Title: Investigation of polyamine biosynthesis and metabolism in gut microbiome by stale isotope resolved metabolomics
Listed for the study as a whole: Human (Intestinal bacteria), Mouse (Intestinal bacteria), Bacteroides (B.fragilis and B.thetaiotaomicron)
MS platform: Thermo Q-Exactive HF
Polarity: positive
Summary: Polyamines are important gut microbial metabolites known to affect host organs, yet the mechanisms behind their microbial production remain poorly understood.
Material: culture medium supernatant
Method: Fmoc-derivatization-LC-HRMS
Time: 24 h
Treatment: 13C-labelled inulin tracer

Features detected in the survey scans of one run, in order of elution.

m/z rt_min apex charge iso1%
102.1280 4.52 1.3e6 - -
269.1169 4.52 6.6e5 - -
271.1236 4.52 4.9e5 - -
227.0491 4.55 7.1e5 - -
375.1016 4.55 5.4e5 - -
121.0648 4.55 1.6e6 1 9
329.0958 4.55 5.6e5 - -
237.0349 4.56 5.0e5 - -
81.0704 4.57 2.2e6 - -
357.2351 4.57 5.8e5 2 46
348.7218 4.57 7.9e5 2 32
212.9705 4.58 5.0e5 - -
435.2232 4.58 9.5e5 - -
80.0500 4.59 1.1e6 - -
149.0447 4.59 5.8e5 - -
407.1918 4.59 5.6e5 1 26
420.2373 4.59 1.1e6 1 22
130.1542 4.59 7.2e5 - -
130.1226 4.59 5.8e5 - -
311.1384 4.61 1.4e6 1 22
350.1492 4.61 7.1e5 1 24
91.0394 4.61 1.8e6 - -
136.0214 4.61 1.7e6 - -
128.9508 4.61 4.9e5 - -
81.0704 4.62 2.2e6 - -
79.0548 4.62 1.9e6 - -
120.0809 4.62 1.2e6 - -
115.1118 4.63 1.1e6 - -
246.1256 4.63 9.6e5 - -
149.0447 4.64 5.0e5 - -
114.0915 4.65 2.6e6 - -
108.0527 4.65 9.9e5 - -
148.0391 4.65 7.4e5 - -
379.2480 4.66 7.0e5 2 40
130.1226 4.66 5.5e5 - -
115.0391 4.66 1.3e6 - -
102.1280 4.67 1.4e6 - -
370.7348 4.67 5.3e5 1 14
130.1542 4.67 7.2e5 - -
195.1126 4.68 5.9e5 1 16
81.0704 4.69 2.3e6 - -
155.0700 4.69 1.8e6 1 10
120.0389 4.69 1.1e6 - -
158.0027 4.70 2.5e6 - -
136.0214 4.70 1.9e6 - -
179.0635 4.70 1.2e6 1 14
244.0401 4.70 6.1e5 - -
247.1436 4.71 2.0e6 1 16
79.0548 4.71 1.9e6 - -
88.1125 4.71 8.0e5 - -
118.0322 4.71 7.6e5 - -
260.0151 4.71 5.9e5 - -
256.0125 4.72 2.2e6 1 21
120.0389 4.72 1.4e6 - -
150.0265 4.73 1.0e6 - -
130.1226 4.73 6.0e5 - -
420.2372 4.73 6.0e5 1 28
109.1014 4.75 9.0e5 - -
130.1542 4.75 7.8e5 - -
401.2613 4.75 6.6e5 - -
149.0447 4.75 5.7e5 - -
222.1169 4.77 1.1e6 1 6
188.0703 4.77 8.8e5 1 23
220.1102 4.77 7.5e5 - -
209.0909 4.78 9.4e5 - -
160.0755 4.78 7.4e5 - -
105.0007 4.78 5.1e5 - -
217.1067 4.80 2.7e6 1 12
321.0931 4.80 7.3e5 - -
130.1225 4.80 6.1e5 - -
173.0806 4.81 6.5e5 - -
81.0704 4.81 2.3e6 - -
213.1594 4.82 2.2e6 - -
136.0214 4.82 1.8e6 - -
280.1933 4.82 9.9e5 - -
130.0651 4.82 9.4e5 - -
423.2744 4.82 5.4e5 2 45
80.0500 4.83 1.2e6 - -
120.0237 4.83 9.0e5 - -
149.0447 4.83 5.5e5 - -
135.0803 4.84 2.2e6 - -
136.0214 4.84 1.7e6 - -
102.1280 4.84 1.4e6 - -
130.1226 4.84 6.5e5 1 10
143.0394 4.84 6.4e5 - -
88.1125 4.86 8.0e5 - -
218.2111 4.87 2.4e6 1 14
102.1280 4.87 1.3e6 - -
236.0316 4.87 1.2e6 - -
448.2687 4.87 3.1e6 1 30
449.1798 4.87 1.0e6 - -
432.1534 4.88 1.3e6 - -
115.1118 4.88 1.1e6 - -
79.0548 4.89 1.9e6 - -
107.0857 4.89 5.7e5 1 11
174.1851 4.89 2.5e6 1 11
129.0547 4.89 1.1e6 - -
130.1543 4.89 7.5e5 - -
81.0704 4.90 2.1e6 - -
147.0650 4.90 9.2e5 - -
